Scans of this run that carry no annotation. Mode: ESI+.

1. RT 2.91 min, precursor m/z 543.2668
```text
522.267  4,
511.199  4,
510.196  14,
482.199  5,
440.158  4,
439.158  23,
393.226  5,
336.203  23,
324.134  9,
306.124  5,
296.133  3,
280.138  17,
279.134  100,
265.132  4,
237.133  7,
233.131  4,
195.090  19,
166.062  3,
110.072  35,
70.067  18
```

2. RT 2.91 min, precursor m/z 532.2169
```text
532.219  11,
475.150  6,
474.148  26,
473.144  100,
342.110  5,
325.109  6,
297.114  4,
293.082  6,
275.093  15,
265.088  5
```

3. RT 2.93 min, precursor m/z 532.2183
```text
532.221  9,
475.146  5,
474.148  26,
473.145  100,
342.112  6,
325.112  5,
297.112  5,
293.082  5,
275.093  13,
265.088  6,
231.065  5
```

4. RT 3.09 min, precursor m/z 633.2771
```text
633.277  100,
626.296  6,
526.291  6,
525.288  14,
473.228  6,
414.155  6,
413.148  10,
395.135  7,
344.136  6,
301.122  6,
292.126  6,
272.159  6,
244.135  7,
243.137  7,
215.140  16,
201.124  11,
186.122  7,
173.132  10,
159.076  7,
136.074  13,
132.103  9,
129.106  11,
129.067  6,
120.083  9,
86.096  7,
84.084  12,
72.082  7
```

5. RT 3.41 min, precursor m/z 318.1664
```text
315.659  100,
271.125  45,
257.053  47,
256.095  50,
241.095  41,
234.074  44,
233.073  32,
232.098  43,
228.099  45,
145.019  49,
136.077  32,
130.068  34,
120.082  55,
120.046  44,
110.070  33,
89.061  65,
86.100  70
```

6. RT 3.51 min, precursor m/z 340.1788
```text
340.178  100,
321.083  21,
207.053  21,
166.086  21,
163.030  37,
133.086  27,
121.064  24,
89.061  75
```

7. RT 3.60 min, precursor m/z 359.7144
```text
287.144  31,
251.092  18,
161.063  26,
133.087  73,
120.080  31,
89.062  100,
87.045  21,
86.099  21
```

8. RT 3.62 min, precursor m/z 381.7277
```text
359.687  4,
359.183  7,
331.173  4,
321.123  4,
287.145  4,
277.096  13,
262.124  8,
233.070  12,
221.139  12,
218.097  7,
207.054  8,
189.043  10,
178.117  7,
177.113  49,
166.091  5,
163.029  6,
146.094  4,
144.078  19,
134.091  9,
133.087  94,
131.073  11,
124.083  5,
102.068  10,
89.061  100,
87.047  5,
80.055  5,
73.030  8
```

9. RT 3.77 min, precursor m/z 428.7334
```text
428.733  100,
426.226  4,
425.723  2,
419.226  2,
375.206  2,
305.154  2,
287.145  2,
221.140  5,
178.115  2,
177.112  15,
166.091  3,
144.078  9,
134.091  3,
133.087  20,
131.071  2,
120.081  1,
90.065  2,
89.061  23
```

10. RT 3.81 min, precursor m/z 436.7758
```text
435.224  4,
347.170  3,
221.139  9,
178.116  3,
177.114  39,
155.101  7,
146.095  8,
144.077  8,
134.090  7,
133.087  100,
131.072  4,
124.081  12,
111.075  4,
102.069  16,
90.066  4,
89.061  92,
87.046  12,
80.056  10,
73.031  11
```

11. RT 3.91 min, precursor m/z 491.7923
```text
479.243  3,
233.070  3,
221.139  16,
199.095  3,
188.103  5,
178.116  5,
177.113  49,
175.097  5,
166.091  12,
155.100  6,
144.078  24,
134.091  8,
133.087  100,
131.073  4,
124.081  9,
102.069  14,
90.064  5,
89.061  85,
87.046  7,
80.057  4,
73.030  3
```

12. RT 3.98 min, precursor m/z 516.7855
```text
516.785  100,
513.778  3,
221.138  6,
177.112  24,
166.090  5,
155.100  6,
146.095  2,
144.078  11,
134.091  5,
133.087  68,
131.072  3,
124.082  10,
120.082  3,
102.068  13,
89.061  49,
87.046  5,
80.055  6,
73.030  10
```

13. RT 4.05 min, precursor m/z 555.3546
```text
375.197  3,
265.168  3,
221.140  15,
210.117  3,
199.125  3,
188.104  6,
178.115  4,
177.113  46,
175.097  6,
166.091  16,
155.100  9,
146.095  5,
144.078  28,
134.091  6,
133.087  100,
131.072  3,
124.083  10,
122.065  4,
102.068  9,
89.061  65,
87.046  8,
80.056  7
```

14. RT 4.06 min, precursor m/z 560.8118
```text
560.811  100,
558.305  1,
557.800  3,
551.298  1,
435.222  2,
265.161  1,
221.140  4,
210.120  1,
188.105  2,
178.114  3,
177.112  19,
166.091  6,
155.100  3,
146.096  2,
144.078  10,
135.092  1,
134.091  1,
133.087  39,
131.071  3,
124.082  7,
102.068  6,
90.064  2,
89.061  27,
87.047  3,
80.056  2,
73.031  3
```

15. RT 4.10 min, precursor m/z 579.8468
```text
265.166  5,
221.139  13,
210.117  3,
199.126  3,
188.104  4,
178.117  4,
177.113  45,
175.096  4,
166.091  13,
155.100  10,
146.096  6,
144.078  25,
134.091  4,
133.087  100,
131.071  7,
124.082  15,
102.069  15,
90.065  4,
89.061  73,
87.046  8,
80.056  6,
73.031  5
```

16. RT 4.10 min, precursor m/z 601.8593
```text
309.194  4,
265.166  4,
221.139  19,
210.118  6,
199.128  3,
199.095  3,
188.105  10,
178.116  5,
177.114  56,
175.097  5,
166.091  21,
155.101  9,
146.094  5,
144.078  34,
134.090  7,
133.087  100,
124.082  7,
102.069  10,
90.064  3,
89.061  64,
87.045  5
```

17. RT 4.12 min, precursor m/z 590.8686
```text
470.264  9,
469.257  21,
468.251  36,
345.179  22,
344.174  100,
343.167  57,
221.139  5,
177.114  21,
166.091  3,
155.101  5,
146.095  4,
144.077  6,
133.087  44,
124.082  7,
102.069  7,
89.062  31,
87.046  4
```

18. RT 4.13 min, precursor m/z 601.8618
```text
309.195  4,
265.165  4,
221.140  16,
210.119  3,
199.126  3,
188.105  9,
178.118  6,
177.115  56,
175.098  5,
166.092  20,
155.100  7,
146.097  6,
144.078  32,
134.092  9,
133.088  100,
131.073  7,
124.082  11,
102.070  10,
89.062  72,
87.047  8,
80.056  4,
73.030  3
```

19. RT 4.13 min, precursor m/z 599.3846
```text
597.359  35,
596.355  100,
472.274  19,
471.272  80,
470.269  25,
347.190  4,
346.187  27,
345.183  23,
221.140  7,
188.106  3,
177.114  18,
166.091  8,
155.100  3,
144.079  12,
133.088  41,
124.082  5,
102.069  4,
89.062  19
```

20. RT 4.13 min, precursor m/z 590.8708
```text
471.273  8,
470.268  100,
469.260  13,
468.253  12,
346.187  4,
345.184  56,
344.176  61,
343.168  28,
166.089  3
```

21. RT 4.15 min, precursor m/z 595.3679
```text
595.368  69,
472.287  5,
471.284  31,
470.281  100,
346.196  14,
345.193  60,
344.185  9,
343.177  3,
166.093  5
```

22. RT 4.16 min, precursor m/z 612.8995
```text
596.367  8,
595.365  24,
573.355  5,
508.228  15,
493.266  8,
492.264  97,
491.248  5,
471.279  6,
470.280  23,
448.275  7,
401.152  11,
383.142  7,
367.173  25,
345.193  11,
327.178  19,
325.165  6,
323.183  5,
315.180  28,
281.172  12,
221.146  7,
202.091  42,
190.091  22,
177.119  42,
166.094  5,
158.101  5,
155.104  10,
148.078  14,
146.100  8,
144.083  11,
134.094  7,
133.091  100,
124.085  14,
102.072  12,
89.064  58,
87.048  10,
73.032  5
```

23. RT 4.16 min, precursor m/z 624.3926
```text
622.048  100,
558.036  4,
540.023  11,
478.005  5,
468.265  4,
177.119  4,
133.091  8,
89.064  4
```

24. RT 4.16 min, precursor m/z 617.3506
```text
617.350  100,
595.367  8,
573.362  4,
558.036  10,
540.024  23,
508.230  5,
493.266  23,
492.263  77,
478.005  11,
476.011  5,
470.280  8,
456.005  4,
448.272  4,
415.986  3,
401.151  5,
393.983  5,
368.176  5,
367.175  20,
345.193  5,
331.966  3,
328.182  4,
327.179  24,
325.162  5,
323.188  4,
316.182  6,
315.179  24,
313.163  4,
281.173  8,
221.146  4,
203.094  5,
202.091  36,
190.091  27,
177.119  10,
148.078  10,
133.092  16,
89.064  13
```

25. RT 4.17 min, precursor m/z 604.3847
```text
602.290  8,
315.152  7,
221.147  7,
201.131  9,
177.119  33,
175.105  13,
161.126  5,
155.105  16,
146.102  19,
144.085  10,
134.093  8,
133.091  100,
129.105  10,
124.084  19,
102.073  21,
89.064  89,
87.057  6,
86.103  16,
80.060  7,
73.033  12
```

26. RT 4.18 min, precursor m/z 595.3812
```text
595.381  66,
472.296  5,
471.294  31,
470.291  100,
346.203  15,
345.201  64,
344.192  5,
166.096  5
```

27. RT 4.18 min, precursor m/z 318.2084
```text
271.159  7,
215.134  3,
214.131  34,
197.104  13,
171.105  28,
157.111  17,
143.094  7,
142.058  4,
141.065  10,
140.061  100,
131.094  22,
129.078  16,
128.066  3,
127.058  46,
120.089  3,
117.077  15,
100.083  10,
99.025  4,
91.060  26
```

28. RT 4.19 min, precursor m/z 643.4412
```text
640.350  8,
613.374  3,
595.360  3,
515.262  6,
390.172  4,
389.167  6,
353.237  5,
345.170  4,
309.209  5,
303.213  4,
287.163  3,
285.201  5,
265.176  7,
257.205  4,
243.163  4,
232.141  4,
221.150  25,
210.129  4,
199.136  6,
188.114  14,
178.125  4,
177.123  68,
175.107  7,
166.101  23,
155.109  10,
146.102  6,
144.085  33,
134.098  7,
133.094  100,
131.080  8,
124.089  12,
120.090  4,
117.098  4,
102.075  14,
89.066  64,
87.050  8
```

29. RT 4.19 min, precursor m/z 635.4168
```text
467.319  5,
466.314  31,
465.311  96,
450.289  4,
449.287  32,
448.284  100,
447.301  7,
378.238  3,
362.215  5,
361.211  18,
252.190  3,
214.131  13,
197.104  7,
171.105  3,
133.094  6,
127.059  6,
100.082  4,
89.066  4
```

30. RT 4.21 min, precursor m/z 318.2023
```text
271.155  6,
215.130  3,
214.127  30,
197.100  12,
171.102  24,
157.108  14,
143.091  7,
142.055  4,
141.062  8,
140.059  100,
131.091  22,
129.076  16,
128.062  4,
127.056  49,
117.075  16,
100.080  11,
99.024  5,
91.059  32
```

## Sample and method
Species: Homo sapiens
Instrument: maXis
Preparation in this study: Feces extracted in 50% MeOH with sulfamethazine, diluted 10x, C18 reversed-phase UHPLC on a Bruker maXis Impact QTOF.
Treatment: with buffer
Clinical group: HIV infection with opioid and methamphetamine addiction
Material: feces
Extract: 50% methanol
Method: C18 RP-UHPLC, Bruker maXis Impact
Title: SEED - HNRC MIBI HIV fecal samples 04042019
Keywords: CMI, SEED, HIV, fecal, Human
